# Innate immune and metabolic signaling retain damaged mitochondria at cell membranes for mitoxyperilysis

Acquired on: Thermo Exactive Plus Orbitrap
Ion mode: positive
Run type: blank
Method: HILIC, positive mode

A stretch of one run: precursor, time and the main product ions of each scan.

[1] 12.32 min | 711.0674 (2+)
{71.0371:15|88.0636:7|177.0435:100|179.0405:64|181.0378:5|283.0492:10|285.0464:15|338.0495:5}

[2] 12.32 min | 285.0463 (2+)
{57.0701:68|58.0653:66|67.0544:30|69.0699:100|74.0600:31|81.0699:69|95.0855:94|107.0855:32|109.1012:64|123.1168:26|197.1326:25|253.1907:59|267.2105:26|278.9464:28}

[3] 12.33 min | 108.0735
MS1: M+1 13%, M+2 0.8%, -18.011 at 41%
{80.0495:10|90.0630:100}

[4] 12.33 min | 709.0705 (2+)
{71.0371:14|88.0636:6|177.0435:100|179.0406:28|283.0493:12|285.0464:8}

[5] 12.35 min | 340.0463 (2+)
{69.5391:39|71.0371:100|73.0341:54|83.6929:48|91.2239:43|95.0847:40|123.4109:47|133.6338:45|229.1770:51|253.8855:62|261.7742:49|274.7462:49|292.9857:56|298.2574:50}

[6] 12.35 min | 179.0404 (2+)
{91.6209:24|91.6237:22|95.0855:20|96.8964:18|109.1010:16|119.0856:14|120.0524:17|121.1011:20|123.1169:16|133.1012:15|137.0960:14|137.9229:86|151.1119:15|155.9334:100}

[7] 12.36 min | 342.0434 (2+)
{58.0655:88|59.9233:89|88.7674:83|91.3968:84|93.1769:94|104.5469:83|104.9945:92|139.6894:88|152.3746:95|158.1419:84|161.6441:100|162.3529:88|180.3136:94|281.1984:94}

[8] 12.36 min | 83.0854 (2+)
{53.0025:3|53.0390:3|55.0546:100|83.0855:7}

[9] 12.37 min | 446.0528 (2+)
{71.0371:34|73.0341:5|88.0636:13|91.6217:3|126.7812:3|177.0434:69|179.0406:100|181.0378:19|184.5577:3|190.7092:3|204.9495:3|211.7453:3|272.3386:3|384.6151:4}

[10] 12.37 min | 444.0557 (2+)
{52.0873:4|71.0371:37|73.0340:5|80.9478:9|88.0634:18|177.0435:100|179.0406:59}

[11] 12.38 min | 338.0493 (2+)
{71.0371:81|80.9479:17|120.4200:14|128.3585:15|146.1176:18|147.0722:16|154.0865:26|154.5958:15|155.0897:31|182.0815:100|183.0846:82|225.4986:14|256.2628:14|277.0585:17}

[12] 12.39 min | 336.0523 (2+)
{53.5818:20|60.6121:18|66.8204:25|67.1557:21|71.0372:100|71.5142:23|103.9758:25|105.6598:21|115.1408:20|129.4550:21|158.6466:23|266.1134:27|297.8867:28|315.0601:26}

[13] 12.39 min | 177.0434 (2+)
{59.0494:6|91.6228:30|93.0699:7|94.9011:10|116.9718:6|118.9674:6|121.1012:5|131.0856:8|135.9267:65|149.0236:16|149.0965:5|153.9370:100|159.0804:16|159.1168:12}

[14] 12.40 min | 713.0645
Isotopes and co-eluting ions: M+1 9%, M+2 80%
{71.0371:11|88.0636:5|177.0436:79|179.0406:100|181.0377:24|283.0498:7|285.0469:23|287.0435:9|338.0501:7|340.0467:6}

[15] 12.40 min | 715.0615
{71.0371:9|73.0341:3|177.0435:54|179.0406:100|181.0376:33|285.0464:13|287.0439:9|338.0494:3|340.0471:6}

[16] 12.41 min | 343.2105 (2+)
{57.0702:13|75.9924:5|111.0076:5|139.0026:100|157.0132:99}

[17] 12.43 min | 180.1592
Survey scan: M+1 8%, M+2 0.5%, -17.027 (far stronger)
{111.0076:91|150.9244:100|167.8331:81|177.7837:93}

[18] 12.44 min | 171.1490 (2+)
{55.0545:5|72.0444:54|83.0855:16|89.0709:83|111.0917:7|112.0893:3|112.0950:20|171.1492:100}

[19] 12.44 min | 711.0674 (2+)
{71.0370:10|88.0636:9|91.6230:5|177.0435:100|179.0406:73|181.0378:6|283.0497:10|285.0468:13|287.0439:5|338.0505:6}

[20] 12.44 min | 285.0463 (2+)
{57.0702:81|58.0654:34|69.0699:68|71.0371:23|81.0699:73|83.0855:32|95.0855:100|97.1012:39|109.1012:98|123.1169:61|130.0863:68|137.1328:26|197.1330:25|267.2100:59}

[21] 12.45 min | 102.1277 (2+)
{56.0578:3|57.0702:6|58.0735:11|60.0446:7|60.0810:50|74.0600:5|102.1277:100}

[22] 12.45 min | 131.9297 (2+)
{62.9292:17|88.0042:5|90.9032:100|108.9139:22|121.9662:19|126.9244:6|131.9297:12|149.9404:27}

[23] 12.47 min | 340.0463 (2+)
{71.0372:100|73.0341:27|87.2118:19|91.6230:24|122.9471:19|158.8451:19|177.0437:19|179.0400:25|222.6275:20|222.6467:22|223.5807:20|245.1315:22|247.8191:24|337.1735:23}

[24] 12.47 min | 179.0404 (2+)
{59.0494:18|81.0698:13|95.0855:18|109.0648:20|119.0854:21|121.0649:16|123.1167:15|133.1011:16|137.0962:14|137.9230:58|155.9337:100|161.0960:44|161.1328:16|166.3256:13}

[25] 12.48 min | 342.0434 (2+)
{53.0206:85|61.8215:74|68.4589:77|101.7954:84|149.6059:83|152.0348:80|159.1413:83|212.8168:100|212.8746:93|232.2354:92|277.1138:77|294.4718:85|338.2324:79|354.5778:93}

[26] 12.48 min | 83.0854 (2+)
{53.0026:3|53.0390:3|55.0546:100|83.0855:9}

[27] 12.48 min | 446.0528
{71.0371:34|73.0341:12|88.0636:9|177.0436:74|179.0406:100|181.0377:16}

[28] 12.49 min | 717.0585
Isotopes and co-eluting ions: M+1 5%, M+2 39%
{71.0371:13|73.0341:9|88.0637:5|90.0609:3|177.0434:41|179.0406:100|181.0376:60|183.0346:5|285.0468:5|287.0439:16|289.0407:4|497.5569:3|580.6758:3|629.2913:3}

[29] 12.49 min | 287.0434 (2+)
{57.0702:23|58.0654:19|78.3633:14|91.3446:13|113.0597:100|126.4803:14|127.1763:13|129.0179:34|139.0028:15|171.1168:15|195.2106:13|213.1629:19|284.0464:14|297.9430:14}

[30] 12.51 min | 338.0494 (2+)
{50.7598:15|71.0371:100|111.3204:16|154.0863:54|155.0900:19|169.9807:17|177.0438:27|179.0412:16|182.0813:88|183.0849:73|184.8798:19|302.0038:17|305.8961:17|326.3088:16}

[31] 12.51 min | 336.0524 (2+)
{58.7528:24|71.0370:100|91.6219:44|138.3607:26|138.9149:25|171.2732:24|175.8982:27|201.3689:28|210.1795:28|253.0939:27|270.4853:30|273.7381:26|283.4846:25|297.2803:27}

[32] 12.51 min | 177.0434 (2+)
{59.0494:6|90.0174:4|94.8987:5|94.9010:6|116.4660:3|116.9719:5|118.9674:6|132.0279:4|135.9263:64|149.0234:5|153.9367:100|159.0803:6|159.1170:12|171.9475:5}

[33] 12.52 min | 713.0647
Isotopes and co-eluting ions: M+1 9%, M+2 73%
{71.0371:19|88.0637:7|177.0435:86|179.0406:100|181.0377:20|283.0486:4|285.0468:18|287.0439:9|338.0504:5|340.0463:5}

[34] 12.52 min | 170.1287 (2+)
{59.0607:6|68.0496:7|70.0652:13|111.0917:100|112.0757:4|170.1288:11}

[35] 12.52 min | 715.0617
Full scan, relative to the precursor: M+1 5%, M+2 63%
{71.0371:12|73.0340:4|88.0636:6|90.0608:5|177.0435:58|179.0406:100|181.0376:34|285.0467:17|287.0438:13|338.0503:4}

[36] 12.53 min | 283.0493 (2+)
{57.0702:19|58.0654:100|69.0699:52|83.0855:17|89.0597:73|91.6209:19|97.1011:16|107.0857:24|109.1013:32|121.1012:25|123.1170:60|140.1435:27|172.2020:16|210.1125:32}

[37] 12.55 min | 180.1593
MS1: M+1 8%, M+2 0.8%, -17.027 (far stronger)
{62.9049:67|65.9670:66|107.9896:75|109.8792:100|174.9733:93}

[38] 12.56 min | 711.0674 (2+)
{71.0371:13|88.0636:8|91.6222:4|177.0436:100|179.0406:63|283.0502:9|285.0470:12|336.0523:5|338.0501:5}

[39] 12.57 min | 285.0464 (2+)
{55.0545:21|57.0702:49|67.0544:18|69.0700:75|81.0698:77|83.0855:50|95.0855:100|97.1012:46|109.1013:29|123.1169:28|130.0864:16|211.1485:21|217.1950:16|278.9457:25}

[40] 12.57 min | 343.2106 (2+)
{57.0702:15|75.9925:3|111.0076:6|139.0026:98|157.0132:100}

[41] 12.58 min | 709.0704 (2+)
{71.0371:10|88.0637:3|177.0436:100|179.0407:36|283.0495:11|285.0466:10|338.0492:4}

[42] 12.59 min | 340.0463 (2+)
{51.6414:19|57.6727:16|59.7515:16|71.0371:100|73.0341:40|89.4030:16|91.3766:21|91.6217:24|93.5870:17|111.7964:16|154.6202:21|231.2483:22|292.0114:30|295.1908:23}

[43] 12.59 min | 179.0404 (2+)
{59.0493:9|81.0699:10|96.8962:15|109.1012:11|121.0647:8|133.1013:14|137.0959:10|137.9228:56|148.1711:7|155.9334:100|161.0960:13|164.0402:16|173.9441:11|192.3251:7}

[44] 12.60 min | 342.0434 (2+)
{54.1181:45|62.4458:47|62.8136:45|65.3194:56|68.8497:51|71.0371:59|73.0341:100|85.5667:53|91.6213:73|110.7106:46|124.2643:50|125.2413:51|181.0117:57|199.2979:54}

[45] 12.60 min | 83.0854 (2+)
{55.0546:100|83.0855:8}

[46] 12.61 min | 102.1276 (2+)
{56.0579:1|57.0702:1|58.0654:5|58.0735:2|60.0447:1|60.0810:3|72.0808:2|74.0600:1|74.0964:11|102.1277:100}

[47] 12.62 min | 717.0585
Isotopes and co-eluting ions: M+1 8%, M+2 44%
{71.0371:12|73.0341:3|88.0636:8|177.0436:41|179.0406:100|181.0376:56|183.0350:5|285.0462:13|287.0443:18|289.0409:14|338.0498:3|340.0468:10}

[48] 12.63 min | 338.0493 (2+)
{71.0371:100|72.6544:14|89.9515:16|137.6709:14|137.7614:16|144.8259:14|154.0862:23|155.0896:26|158.9247:16|182.0815:96|183.0848:69|194.4176:19|196.2021:16|322.8408:19}

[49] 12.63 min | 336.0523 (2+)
{71.0370:100|78.1728:20|78.3524:20|86.4308:20|91.6227:29|97.0029:20|102.3962:19|116.7328:24|130.6359:25|138.9889:31|152.7910:25|165.7488:22|194.4507:23|224.8326:27}

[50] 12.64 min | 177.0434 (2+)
{59.0494:10|94.8990:12|96.9953:3|107.0854:3|116.9721:5|118.9671:8|131.0856:5|135.9260:61|149.0236:10|153.9370:100|159.0807:5|171.9475:5|182.2977:3}

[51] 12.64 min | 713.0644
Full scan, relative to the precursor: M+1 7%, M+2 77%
{71.0371:16|73.0341:3|88.0636:11|177.0436:95|179.0406:100|181.0376:24|283.0494:9|285.0467:21|287.0432:11|338.0500:5|340.0471:6}

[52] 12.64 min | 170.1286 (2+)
{59.0607:6|68.0496:7|70.0652:13|92.0495:4|93.0573:5|111.0917:100|112.0757:5|170.1288:12}

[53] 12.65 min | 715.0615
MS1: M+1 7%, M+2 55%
{71.0371:13|73.0341:7|88.0638:6|177.0435:60|179.0406:100|181.0377:45|285.0461:12|287.0437:12|289.0407:5|338.0495:5}

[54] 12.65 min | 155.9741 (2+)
{58.0654:5|70.9579:24|72.9371:7|88.9685:12|90.9477:6|97.0761:10|111.9844:34|114.9478:3|129.9950:9|132.9583:74|150.9689:100|155.9742:8|173.9849:8}

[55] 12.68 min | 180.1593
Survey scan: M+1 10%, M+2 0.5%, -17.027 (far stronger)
{59.0119:76|60.0000:82|94.9459:78|110.0964:97|113.0985:86|124.9197:100}

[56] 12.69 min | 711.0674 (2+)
{71.0371:14|88.0636:7|91.6222:5|177.0435:100|179.0406:67|181.0378:5|283.0496:11|285.0464:15|338.0500:6}

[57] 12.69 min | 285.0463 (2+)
{57.0701:33|69.0699:93|71.0370:23|81.0697:35|83.0855:22|95.0855:100|109.1013:33|113.0961:23|123.1171:32|151.1480:21|171.1170:22|197.1321:21|225.2208:31|267.2099:24}

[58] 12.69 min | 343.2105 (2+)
{57.0702:15|75.9925:3|111.0077:6|139.0026:100|157.0132:97}

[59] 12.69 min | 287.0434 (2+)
{58.0654:20|95.0856:18|96.6542:19|101.0596:22|113.0596:100|129.0182:35|139.0024:20|157.1015:23|192.8176:20|210.3033:17|215.5618:18|236.1140:21|279.3918:18|308.0976:19}

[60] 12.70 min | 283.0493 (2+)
{58.0654:38|69.0699:35|71.0855:27|81.0699:67|89.0596:41|95.0855:100|109.1012:86|121.1014:26|123.1170:27|140.1432:24|149.1329:26|159.1166:24|209.1317:26|263.8799:21}

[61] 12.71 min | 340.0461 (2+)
{70.0927:24|71.0371:100|73.0342:61|73.7898:25|86.1484:24|91.6227:35|107.2346:23|113.0592:28|119.2334:23|121.1722:24|150.5461:24|157.6909:24|165.2339:23|178.1228:29}

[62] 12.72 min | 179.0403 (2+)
{95.0854:12|96.8965:16|109.1012:12|114.9070:11|119.0855:15|121.0648:10|121.1013:14|137.0963:15|137.9229:89|155.9334:100|161.0961:15|161.1319:8|164.0406:11|173.9435:10}

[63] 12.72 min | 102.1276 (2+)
{57.0702:1|58.0654:5|58.0735:3|60.0447:2|60.0810:14|72.0808:2|74.0600:1|74.0964:10|102.1277:100}

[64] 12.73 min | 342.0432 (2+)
{54.2809:75|60.9449:66|68.8817:85|73.0341:100|104.4378:69|141.1697:70|148.5708:79|160.8975:69|176.6364:73|184.8861:70|188.6974:71|195.1615:77|214.6688:76|326.2698:75}

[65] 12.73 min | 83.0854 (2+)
{53.0026:3|55.0546:100|83.0855:9}

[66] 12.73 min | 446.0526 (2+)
{71.0371:31|73.0341:9|88.0635:6|177.0436:71|179.0406:100|181.0376:21}

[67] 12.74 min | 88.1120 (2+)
{60.0446:8|70.0652:100|72.9981:15|88.1121:90}

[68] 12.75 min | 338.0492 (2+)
{71.0371:100|73.0341:24|77.2638:20|92.9509:17|114.0528:18|154.0864:37|155.0901:24|179.0409:18|180.4167:18|182.0813:94|183.0849:79|199.8911:17|336.0503:22|341.5645:20}

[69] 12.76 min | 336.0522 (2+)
{67.6802:15|71.0370:100|77.6039:16|91.6212:23|91.6239:15|94.1058:13|97.4516:14|116.3846:14|127.7287:15|135.3095:16|140.8321:15|142.5487:15|177.0433:18|239.9585:15}

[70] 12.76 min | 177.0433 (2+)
{94.8988:4|94.9010:4|107.0854:3|116.9720:9|118.9674:3|121.1011:4|131.0857:3|135.9263:57|149.0235:5|153.9368:100|159.0803:4|159.1167:3|171.9476:5}

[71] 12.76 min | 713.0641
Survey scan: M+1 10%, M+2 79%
{71.0370:17|73.0340:7|88.0636:7|177.0434:93|179.0405:100|181.0375:26|283.0492:8|285.0465:21|287.0433:12|338.0495:8|340.0471:6}

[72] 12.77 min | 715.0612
{71.0371:11|73.0341:7|88.0637:7|177.0435:56|179.0405:100|181.0376:36|285.0466:14|287.0436:12|338.0502:5|340.0464:5}

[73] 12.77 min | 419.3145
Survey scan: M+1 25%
{57.0702:51|71.0856:100|85.1012:48|149.0233:89}

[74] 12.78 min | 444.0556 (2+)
{52.0873:3|71.0371:39|73.0341:5|88.0636:16|177.0435:100|179.0406:54|251.9088:3}

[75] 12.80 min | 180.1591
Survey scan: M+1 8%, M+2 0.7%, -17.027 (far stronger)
{63.9830:60|106.1124:74|107.0701:100}

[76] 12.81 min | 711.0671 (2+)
{71.0371:16|88.0636:9|177.0435:100|179.0405:67|181.0376:6|283.0493:10|285.0466:16|287.0441:5|338.0493:7}

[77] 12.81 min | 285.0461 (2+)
{57.0701:40|67.0543:29|69.0699:82|81.0699:68|83.0855:33|95.0855:100|97.1011:32|107.0855:24|109.1013:66|133.1011:31|147.1165:29|225.2210:25|267.2099:30|278.9465:30}

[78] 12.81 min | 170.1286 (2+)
{59.0607:6|68.0495:8|70.0652:11|92.0494:6|93.0573:5|111.0917:100|112.0757:4|170.1288:10}

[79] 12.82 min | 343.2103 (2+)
{57.0702:14|75.9925:4|111.0077:5|139.0026:92|157.0132:100}

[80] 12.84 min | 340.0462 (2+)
{69.3698:21|71.0372:100|73.0341:53|130.0572:22|144.4901:22|145.6234:21|160.3094:24|160.3924:24|171.1411:22|212.2477:21|227.6468:22|248.4924:25|302.0778:22|343.2475:29}

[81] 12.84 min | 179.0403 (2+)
{81.0698:6|96.8964:12|119.0855:14|121.0646:6|133.1011:23|137.0960:11|137.9229:66|146.3682:7|151.1116:12|155.9335:100|161.0961:13|164.0404:11|173.9440:8|194.4292:7}

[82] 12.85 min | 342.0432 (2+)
{71.0371:100|87.5334:87|107.8529:90|112.6721:79|115.4193:85|137.1698:84|137.2001:84|143.7718:85|159.5772:87|195.0158:87|205.1613:97|231.4344:88|274.4251:89|303.3224:89}

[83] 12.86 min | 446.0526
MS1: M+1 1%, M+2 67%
{71.0371:30|73.0341:6|88.0635:8|177.0435:56|179.0405:100|181.0374:16}

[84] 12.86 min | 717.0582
{71.0372:11|73.0342:9|88.0637:3|90.0607:4|177.0435:42|179.0405:100|181.0376:57|183.0348:5|285.0463:11|287.0436:14|289.0406:7|340.0470:3|370.8285:3}

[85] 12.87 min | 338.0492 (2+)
{58.0654:24|71.0371:91|73.0340:26|127.0752:38|154.0865:26|155.0897:32|179.0408:29|182.0813:70|183.0847:100|209.6363:19|236.8468:20|301.7529:21|305.6682:21|351.8361:20}

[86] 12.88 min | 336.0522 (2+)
{58.5867:26|71.0372:100|105.6632:28|106.1087:26|123.3549:26|177.0436:31|193.0537:34|199.2452:28|220.5536:30|289.8623:29|290.1699:31|333.1544:29|343.7505:29|346.3481:33}

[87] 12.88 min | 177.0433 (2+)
{59.0494:3|94.8987:5|94.9012:5|118.9675:4|121.1010:3|131.0856:4|135.9264:55|149.0233:7|153.9370:100|159.1171:4|171.9476:10}

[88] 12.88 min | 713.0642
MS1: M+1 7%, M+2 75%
{71.0371:19|73.0341:6|88.0634:8|90.0607:4|177.0435:86|179.0406:100|181.0375:23|283.0498:9|285.0467:18|287.0436:8|338.0492:8|340.0464:5}

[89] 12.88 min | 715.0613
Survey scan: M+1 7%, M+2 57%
{71.0371:13|73.0341:8|88.0636:9|177.0435:58|179.0405:100|181.0375:34|285.0468:16|287.0436:13|338.0498:4|340.0466:5}

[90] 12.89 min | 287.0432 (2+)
{59.8361:16|66.8838:14|69.0699:24|71.0370:17|82.2029:14|83.0857:15|102.0914:100|109.5158:16|113.0597:75|129.0180:28|144.4458:17|171.1167:19|202.6672:15|235.9768:15}

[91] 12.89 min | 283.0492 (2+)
{57.0701:36|69.0700:89|81.0699:94|83.0854:32|89.0598:100|95.0855:44|107.0856:38|109.1012:41|121.1013:27|125.0962:27|133.0860:30|216.4173:28|265.1952:45|291.5262:36}
